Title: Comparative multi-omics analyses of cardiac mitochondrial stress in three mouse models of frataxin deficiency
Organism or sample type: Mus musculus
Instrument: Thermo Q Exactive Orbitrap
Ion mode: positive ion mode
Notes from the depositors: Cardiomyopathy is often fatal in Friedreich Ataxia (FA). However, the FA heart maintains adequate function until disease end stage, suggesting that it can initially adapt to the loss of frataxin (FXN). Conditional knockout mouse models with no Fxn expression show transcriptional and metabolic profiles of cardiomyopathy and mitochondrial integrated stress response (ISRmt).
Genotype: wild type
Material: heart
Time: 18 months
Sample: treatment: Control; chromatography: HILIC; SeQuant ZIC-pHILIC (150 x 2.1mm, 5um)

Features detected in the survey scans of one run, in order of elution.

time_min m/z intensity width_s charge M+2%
13.80 290.098 8.5e4 18 - -
13.80 394.091 7.2e4 14 - -
13.84 519.178 3.5e4 33 - -
13.86 212.105 5.4e4 14 - -
13.86 270.148 3.8e4 21 - -
13.88 174.112 2.6e4 35 - -
13.91 404.025 2.3e5 14 1 -
13.91 249.071 7.0e4 12 - -
13.91 735.093 3.7e4 13 - -
13.93 307.083 2.8e5 13 2 -
13.93 246.109 2.1e5 22 - -
13.93 156.077 2.0e5 51 - -
13.93 402.226 1.1e5 10 1 -
13.93 657.123 8.2e4 16 1 -
13.93 288.228 7.9e4 18 - -
13.93 637.115 5.3e4 13 - -
13.93 824.247 4.6e4 13 - -
13.93 651.115 3.1e4 14 - -
13.93 426.007 3.1e4 18 - -
13.95 568.137 5.5e4 12 - -
13.95 192.050 3.6e4 12 - -
13.95 399.144 3.5e4 16 - -
13.97 315.158 6.4e4 25 - -
13.99 95.060 3.2e5 275 - -
13.99 143.118 3.4e4 89 - -
13.99 132.082 2.9e4 22 - -
14.04 187.000 7.5e4 13 - -
14.04 556.137 4.3e4 13 - -
14.08 208.982 3.4e4 11 - -
14.08 854.122 2.7e4 16 - -
14.10 230.964 5.4e4 15 - -
14.12 172.097 3.3e4 96 - -
14.12 300.891 3.1e4 29 - -
14.12 604.104 2.9e4 11 - -
14.15 248.076 4.6e4 13 - -
14.17 238.038 4.6e4 12 - -
14.19 142.948 2.4e5 33 - -
14.21 183.974 7.8e4 33 - -
14.21 330.073 3.9e4 38 - -
14.23 590.089 7.5e4 12 1 -
14.23 277.103 6.9e4 11 - -
14.23 354.035 2.7e4 28 - -
14.23 305.098 2.7e4 11 - -
14.26 116.070 4.7e5 20 1 -
14.26 667.083 2.4e5 15 - -
14.26 115.086 1.7e5 20 - -
14.26 347.228 5.5e4 21 - -
14.26 158.922 2.6e4 31 - -
14.28 164.930 1.0e5 31 - -
14.28 262.907 7.4e4 29 - -
14.28 689.065 5.3e4 16 1 -
14.28 240.925 4.3e4 32 - -
14.32 668.085 5.7e4 16 1 -
14.32 220.925 3.9e4 31 - -
14.35 74.060 1.9e5 335 - -
14.35 183.110 2.8e4 13 - -
14.35 136.087 2.6e4 68 - -
14.37 130.086 2.3e5 19 1 -
14.37 372.216 1.3e5 16 1 -
14.37 113.107 8.8e4 24 - -
14.37 263.087 8.0e4 12 - -
14.37 173.128 6.7e4 11 - -
14.37 144.102 5.3e4 27 - -
14.37 355.018 4.0e4 12 - -
14.37 98.096 3.9e4 15 - -
14.37 640.045 3.8e4 13 - -
14.37 116.107 3.5e4 38 - -
14.41 397.102 4.0e4 15 - -
14.43 291.082 4.1e5 12 1 -
14.43 313.064 2.8e5 12 1 -
14.43 158.621 2.5e5 11 2 -
14.43 142.086 1.2e5 23 - -
14.43 134.045 8.5e4 12 - -
14.43 524.152 3.5e4 12 - -
14.43 335.046 2.6e4 9 - -
14.46 329.038 2.6e4 11 - -
14.48 394.145 3.8e4 12 - -
14.50 249.071 1.8e5 12 - -
14.50 100.112 7.4e4 388 - -
14.50 271.053 4.4e4 12 - -
14.57 290.207 9.5e4 16 1 -
14.57 412.004 8.3e4 16 - -
14.57 212.084 6.0e4 36 - -
14.57 746.098 5.0e4 19 1 -
14.57 537.099 3.2e4 13 - -
14.59 385.067 3.5e5 12 1 -
14.59 212.105 4.7e4 17 - -
14.61 332.019 8.5e4 12 - -
14.61 212.087 5.6e4 21 - -
14.61 350.030 5.0e4 12 - -
14.61 735.075 3.7e4 9 - -
14.61 757.056 3.0e4 9 - -
14.63 509.971 5.9e4 11 - -
14.66 142.938 1.3e5 13 - -
14.66 183.965 9.7e4 15 - -
14.66 262.888 5.6e4 11 - -
14.66 137.983 2.7e4 8 - -
14.68 164.920 5.4e4 17 - -
14.70 338.030 4.4e5 13 1 4
14.70 360.012 8.9e4 15 - -
14.70 606.084 8.8e4 15 1 -
14.70 355.057 3.1e4 13 - -
14.70 262.897 3.0e4 20 - -
14.70 344.148 2.6e4 9 - -
14.72 466.013 8.5e4 23 - -
14.77 160.108 3.0e4 16 - -
14.77 145.108 2.8e4 30 - -
14.79 390.079 6.2e4 13 - -
14.79 240.925 2.5e4 21 - -
14.83 164.930 9.9e4 19 - -
14.86 123.594 1.1e5 13 - -
14.86 128.953 1.1e5 36 - -
14.86 247.178 7.7e4 17 - -
14.86 183.975 7.2e4 19 - -
14.86 270.119 3.2e4 33 - -
14.86 454.869 2.8e4 17 - -
14.88 142.948 2.2e5 36 - -
14.88 502.002 1.5e5 25 1 -
14.88 268.163 8.5e4 15 1 -
14.88 484.975 8.3e4 26 - -
14.88 262.907 5.0e4 16 - -
14.88 506.958 4.9e4 26 - -
14.94 246.194 5.3e4 19 - -
14.94 246.192 4.7e4 16 - -
14.97 415.134 4.3e4 24 - -
14.97 113.046 3.2e4 47 - -
14.99 356.956 3.5e4 18 - -
15.01 236.998 4.4e5 14 1 -
15.01 277.013 3.1e4 12 - -
15.03 215.016 3.3e5 12 1 -
15.03 316.051 8.9e4 14 1 -
15.03 409.019 3.0e4 9 - -
15.03 275.024 2.9e4 14 - -
15.05 261.121 5.7e4 29 - -
15.05 297.056 4.1e4 14 - -
15.05 258.980 3.9e4 20 - -
15.05 405.199 2.9e4 33 - -
15.07 341.003 5.6e4 21 - -
15.07 322.992 4.6e4 26 - -
15.07 252.972 4.1e4 14 - -
15.07 362.985 4.0e4 30 - -
15.07 318.040 2.9e4 14 - -
15.07 297.006 2.7e4 18 - -
15.10 487.213 5.8e4 17 1 -
15.10 384.967 5.7e4 18 - -
15.10 483.991 3.8e4 29 - -
15.21 306.075 1.6e5 14 1 -
15.23 159.610 1.2e5 13 - -
15.23 147.105 6.8e4 12 - -
15.23 174.124 6.4e4 16 - -
15.23 262.129 3.0e4 20 - -
15.23 166.052 2.9e4 106 - -
15.25 156.077 2.0e5 59 - -
15.25 328.057 4.8e4 12 - -
15.25 236.073 2.6e4 47 - -
15.29 147.106 1.8e5 8 - -
15.29 325.160 1.2e5 17 1 -
15.29 130.081 3.6e4 6 - -
15.29 481.016 2.5e4 24 - -
15.32 311.035 3.9e4 24 - -
15.32 270.148 3.2e4 22 - -
15.32 654.108 3.1e4 21 - -
15.32 365.035 2.9e4 25 - -
15.32 347.228 2.5e4 24 - -
15.34 234.077 4.4e5 62 1 -
15.34 327.079 1.1e5 21 - -
15.34 147.122 5.4e4 12 - -
15.34 509.091 4.3e4 20 - -
15.34 147.102 3.6e4 13 - -
15.34 212.085 3.6e4 25 - -
15.34 399.144 3.0e4 22 - -
15.34 147.100 3.0e4 12 - -
15.34 147.065 2.5e4 17 - -
15.36 289.053 8.2e4 22 - -
15.36 413.164 7.1e4 13 - -
15.36 250.051 4.5e4 41 - -
15.36 229.103 4.3e4 20 - -
15.36 423.182 4.3e4 14 - -
15.36 385.028 3.2e4 24 - -
15.36 161.071 3.0e4 275 - -
15.36 251.085 2.7e4 22 - -
15.38 169.095 4.1e5 18 1 -
15.38 129.102 3.4e5 16 1 -
15.38 84.081 3.3e5 17 1 -
15.38 102.091 1.9e5 29 - -
15.38 293.218 1.4e5 10 1 -
15.38 340.190 7.2e4 13 - -
15.38 112.076 5.4e4 28 - -
15.38 363.046 5.2e4 20 - -
15.38 359.164 4.3e4 16 - -
15.38 487.108 4.2e4 16 - -
15.38 267.071 4.1e4 16 - -
15.38 570.207 3.3e4 9 - -
15.38 315.187 2.7e4 12 - -
15.40 191.077 3.9e5 20 1 -
15.40 148.110 2.4e5 14 1 -
15.40 291.113 7.6e4 14 - -
15.40 249.102 3.5e4 18 - -
15.40 212.086 3.1e4 13 - -
15.40 329.068 2.7e4 20 - -
